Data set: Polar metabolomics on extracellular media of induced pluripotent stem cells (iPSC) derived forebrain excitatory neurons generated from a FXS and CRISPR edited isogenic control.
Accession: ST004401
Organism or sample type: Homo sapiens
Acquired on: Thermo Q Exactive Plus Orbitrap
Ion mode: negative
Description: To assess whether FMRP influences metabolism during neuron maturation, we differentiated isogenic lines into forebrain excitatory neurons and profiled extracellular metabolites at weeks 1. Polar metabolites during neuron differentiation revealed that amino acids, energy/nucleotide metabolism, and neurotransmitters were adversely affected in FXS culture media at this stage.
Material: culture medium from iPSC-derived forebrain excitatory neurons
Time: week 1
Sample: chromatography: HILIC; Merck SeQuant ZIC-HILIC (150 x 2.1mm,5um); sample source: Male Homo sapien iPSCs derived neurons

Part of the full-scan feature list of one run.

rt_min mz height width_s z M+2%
15.51 181.072 3.4e4 6 - -
15.51 180.041 3.2e4 13 - -
15.51 167.045 3.1e4 6 - -
15.51 278.116 2.8e4 6 - -
15.54 74.992 1.6e5 15 - -
15.54 91.930 2.9e4 7 - -
15.59 94.992 2.2e5 139 - -
15.59 182.056 5.3e4 25 - -
15.59 186.041 4.5e4 7 - -
15.59 259.095 3.7e4 7 - -
15.59 160.892 3.5e4 7 - -
15.59 181.051 3.3e4 7 - -
15.59 252.089 3.1e4 4 - -
15.61 117.020 1.2e5 6 - -
15.61 229.084 7.7e4 7 - -
15.61 119.035 5.1e4 17 - -
15.61 206.068 4.6e4 26 - -
15.61 115.014 4.4e4 13 - -
15.61 131.043 3.5e4 7 - -
15.61 127.014 3.4e4 7 - -
15.61 106.048 3.2e4 20 - -
15.61 163.050 3.1e4 13 - -
15.61 163.039 3.0e4 7 - -
15.61 92.013 2.9e4 6 - -
15.64 97.003 4.0e4 12 - -
15.64 281.116 3.3e4 13 - -
15.64 168.049 2.8e4 28 - -
15.66 196.910 3.1e4 28 - -
15.68 92.928 4.0e4 22 - -
15.68 116.923 3.6e4 9 - -
15.71 140.977 3.0e4 16 - -
15.73 168.041 3.5e4 7 - -
15.73 227.108 2.9e4 3 - -
15.76 91.930 3.4e4 15 - -
15.76 164.890 2.9e4 23 - -
15.78 130.929 4.8e4 70 - -
15.80 185.118 4.1e4 13 - -
15.83 119.035 3.2e4 7 - -
15.83 156.894 3.2e4 23 - -
15.83 172.885 2.9e4 9 - -
15.83 270.111 2.8e4 6 - -
15.88 74.992 1.5e5 15 - -
15.90 117.020 1.4e5 4 - -
15.90 144.066 3.8e4 28 - -
15.90 259.095 3.6e4 26 - -
15.90 116.932 3.4e4 6 - -
15.90 174.030 3.0e4 6 - -
15.93 79.029 7.1e4 12 - -
15.93 146.046 4.8e4 7 - -
15.93 215.068 4.3e4 16 - -
15.93 194.057 4.2e4 17 - -
15.93 72.008 4.1e4 26 - -
15.93 126.019 3.5e4 12 - -
15.93 84.027 3.4e4 10 - -
15.93 96.044 3.4e4 9 - -
15.95 128.071 3.8e4 36 - -
15.95 185.118 3.3e4 10 - -
15.95 99.008 3.0e4 25 - -
15.97 83.013 3.3e4 23 - -
16.00 117.020 1.7e5 6 - -
16.00 134.071 1.2e5 15 - -
16.00 226.073 9.7e4 7 - -
16.00 182.047 6.4e4 15 - -
16.00 168.041 6.3e4 23 - -
16.00 119.035 6.0e4 12 - -
16.00 149.082 4.7e4 10 - -
16.00 93.045 4.7e4 9 - -
16.00 164.065 4.6e4 23 - -
16.00 160.070 4.5e4 26 - -
16.00 181.072 4.0e4 7 - -
16.00 131.043 3.9e4 12 - -
16.00 273.111 3.7e4 6 - -
16.00 176.065 3.6e4 10 - -
16.00 214.109 3.6e4 6 - -
16.00 188.082 3.5e4 13 - -
16.00 226.085 3.5e4 6 - -
16.00 171.030 3.4e4 17 - -
16.00 92.013 3.3e4 9 - -
16.00 256.096 3.3e4 6 - -
16.00 190.081 2.8e4 10 - -
16.02 228.089 1.5e5 12 - -
16.02 241.084 9.0e4 6 - -
16.02 176.082 7.5e4 12 - -
16.02 229.084 7.1e4 16 - -
16.02 187.073 7.0e4 4 - -
16.02 253.084 6.3e4 6 - -
16.02 149.054 6.2e4 9 - -
16.02 223.073 5.9e4 4 - -
16.02 188.046 5.2e4 23 - -
16.02 172.070 4.9e4 28 - -
16.02 256.084 4.8e4 4 - -
16.02 271.095 4.8e4 12 - -
16.02 186.067 4.8e4 19 - -
16.02 158.054 4.7e4 15 - -
16.02 139.014 4.0e4 22 - -
16.02 178.073 4.0e4 13 - -
16.02 122.054 3.9e4 20 - -
16.02 216.052 3.9e4 13 - -
16.02 165.066 3.8e4 12 - -
16.02 221.068 3.8e4 10 - -
